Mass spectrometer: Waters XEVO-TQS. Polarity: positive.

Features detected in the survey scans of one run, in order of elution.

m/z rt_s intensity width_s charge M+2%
716.613 378 1.1e8 8 - -
583.803 378 1.1e8 10 - -
583.931 378 1.1e8 10 - -
848.080 378 1.0e8 8 - -
584.187 378 1.0e8 10 - -
583.995 378 1.0e8 10 - -
717.061 378 1.0e8 8 - -
716.677 378 1.0e8 8 - -
761.225 378 1.0e8 10 - -
761.289 378 1.0e8 12 - -
847.760 378 9.9e7 8 - -
717.189 378 9.8e7 8 - -
628.414 378 9.8e7 8 - -
583.739 378 9.7e7 10 - -
803.660 378 9.7e7 8 - -
627.582 378 9.7e7 8 - -
584.315 378 9.6e7 10 - -
672.834 378 9.5e7 8 - -
804.364 378 9.5e7 8 - -
584.251 378 9.4e7 10 - -
848.208 378 9.4e7 8 - -
672.706 378 9.3e7 8 - -
672.578 378 9.3e7 8 - -
672.642 378 9.2e7 8 - -
848.272 378 9.2e7 8 - -
628.478 378 9.1e7 8 - -
672.962 378 9.1e7 8 - -
672.898 378 8.8e7 8 - -
583.675 378 8.8e7 8 - -
673.026 378 8.8e7 8 - -
672.770 378 8.8e7 8 - -
761.353 378 8.6e7 12 - -
673.090 378 8.5e7 8 - -
628.542 378 8.4e7 8 - -
540.023 378 8.2e7 10 - -
673.154 378 8.0e7 8 - -
539.959 378 7.9e7 10 - -
583.611 378 7.8e7 8 - -
539.831 378 7.8e7 10 - -
761.417 378 7.7e7 12 - -
628.670 378 7.6e7 8 - -
628.798 378 7.6e7 8 - -
584.379 378 7.6e7 8 - -
540.087 378 7.5e7 10 - -
540.151 378 7.3e7 8 - -
628.606 378 7.3e7 8 - -
628.862 378 7.2e7 8 - -
628.734 378 7.2e7 8 - -
539.703 378 7.0e7 8 - -
584.443 378 6.5e7 10 - -
759.497 378 6.4e7 8 - -
495.988 378 6.1e7 31 - -
495.924 378 6.0e7 14 - -
495.860 378 5.9e7 14 - -
761.545 378 5.2e7 16 - -
496.244 378 5.2e7 14 - -
761.865 378 5.1e7 16 - -
495.732 378 5.0e7 16 - -
761.737 378 5.0e7 12 - -
495.668 378 4.9e7 14 - -
761.673 378 4.9e7 16 - -
496.308 378 4.6e7 14 - -
495.604 378 4.4e7 12 - -
762.057 378 3.7e7 16 - -
496.436 378 3.5e7 12 - -
398.764 384 6.4e7 8 - -
399.084 384 6.1e7 8 - -
399.020 384 6.1e7 8 - -
399.148 384 5.9e7 8 - -
398.956 384 5.9e7 8 - -
398.828 384 5.9e7 8 - -
399.212 384 5.7e7 8 - -
398.700 384 5.3e7 8 - -
647.040 386 3.3e7 8 - -
647.168 386 2.8e7 8 - -
645.440 388 1.3e8 14 - -
605.693 388 1.3e8 14 - -
609.021 388 1.2e8 14 - -
645.504 388 1.2e8 16 - -
645.568 388 1.2e8 16 - -
608.829 388 1.2e8 14 - -
644.544 388 1.2e8 16 - -
608.893 388 1.2e8 14 - -
645.696 388 1.2e8 14 - -
645.952 388 1.2e8 14 - -
608.765 388 1.2e8 12 - -
609.085 388 1.2e8 14 - -
645.632 388 1.2e8 16 - -
645.760 388 1.2e8 14 - -
645.824 388 1.2e8 14 - -
608.957 388 1.1e8 14 - -
645.888 388 1.1e8 14 - -
646.080 388 1.1e8 14 - -
609.213 388 1.1e8 12 - -
609.149 388 1.1e8 14 - -
646.016 388 1.1e8 14 - -
646.144 388 1.0e8 12 - -
646.208 388 9.9e7 12 - -
608.701 388 9.8e7 14 - -
609.277 388 9.8e7 14 - -
646.272 388 9.6e7 12 - -
608.637 388 9.4e7 12 - -
609.341 388 9.1e7 12 - -
608.573 388 9.0e7 12 - -
606.333 388 8.5e7 12 - -
646.336 388 8.2e7 12 - -
608.509 388 7.4e7 12 - -
644.480 388 7.0e7 14 - -
609.405 388 7.0e7 12 - -
646.400 388 6.7e7 12 - -
624.766 388 6.4e7 12 - -
609.469 388 6.2e7 14 - -
609.597 388 5.9e7 10 - -
609.533 388 5.9e7 14 - -
624.894 388 5.9e7 12 - -
625.022 388 5.7e7 12 - -
609.981 388 5.7e7 12 - -
606.461 388 5.7e7 12 - -
625.086 388 5.6e7 10 - -
624.958 388 5.6e7 12 - -
624.830 388 5.6e7 12 - -
609.725 388 5.6e7 14 - -
624.702 388 5.5e7 12 - -
609.661 388 5.5e7 12 - -
609.789 388 5.5e7 12 - -
609.917 388 5.4e7 12 - -
625.150 388 5.4e7 10 - -
609.853 388 5.3e7 12 - -
646.464 388 5.3e7 10 - -
608.445 388 5.2e7 10 - -
610.109 388 5.1e7 10 - -
624.638 388 5.1e7 12 - -
610.045 388 5.0e7 10 - -
646.528 388 4.9e7 12 - -
610.173 388 4.9e7 10 - -
625.214 388 4.8e7 10 - -
606.589 388 4.5e7 8 - -
646.592 388 4.4e7 10 - -
610.237 388 4.3e7 10 - -
624.574 388 4.3e7 10 - -
606.653 388 4.1e7 8 - -
625.278 388 4.1e7 8 - -
625.342 388 3.9e7 8 - -
646.656 388 3.9e7 8 - -
646.720 388 3.8e7 10 - -
646.784 388 3.8e7 8 - -
606.781 388 3.6e7 8 - -
624.510 388 3.6e7 10 - -
606.717 388 3.6e7 8 - -
610.301 388 3.6e7 8 - -
646.848 388 3.5e7 8 - -
307.813 388 3.5e7 12 - -
606.845 388 3.4e7 8 - -
647.104 388 3.4e7 8 - -
646.912 388 3.4e7 8 - -
646.976 388 3.2e7 10 - -
610.365 388 3.2e7 8 - -
647.232 388 3.0e7 8 - -
605.756 391 1.3e8 14 - -
605.821 391 1.3e8 12 - -
603.452 391 1.3e8 18 - -
605.948 391 1.2e8 12 - -
606.012 391 1.2e8 14 - -
605.885 391 1.1e8 14 - -
606.077 391 1.1e8 14 - -
606.141 391 1.1e8 12 - -
606.204 391 1.0e8 14 - -
606.269 391 9.8e7 12 - -
606.396 391 7.2e7 12 - -
603.388 391 5.3e7 10 - -
606.525 391 5.2e7 10 - -
308.133 391 3.4e7 14 - -
607.037 391 3.3e7 8 - -
607.165 391 3.0e7 8 - -
606.973 391 3.0e7 8 - -
606.909 391 3.0e7 8 - -
145.368 391 3.0e7 10 - -
800.972 391 2.9e7 8 - -
308.005 393 3.6e7 14 - -
786.955 395 1.2e8 47 - -
786.251 395 7.7e7 41 - -
786.571 395 5.0e7 33 - -
734.279 395 4.2e7 29 - -
733.959 395 4.2e7 29 - -
734.151 395 3.9e7 29 - -
734.087 395 3.7e7 24 - -
734.215 395 3.7e7 27 - -
734.023 395 3.6e7 27 - -
733.895 395 3.5e7 24 - -
611.965 397 1.3e8 8 - -
745.032 397 1.3e8 6 - -
789.387 397 1.3e8 10 - -
611.837 397 1.3e8 10 - -
611.901 397 1.3e8 10 - -
612.221 397 1.3e8 8 - -
743.560 397 1.3e8 6 - -
745.096 397 1.3e8 6 - -
787.467 397 1.3e8 39 - -
833.423 397 1.3e8 10 - -
611.773 397 1.3e8 10 - -
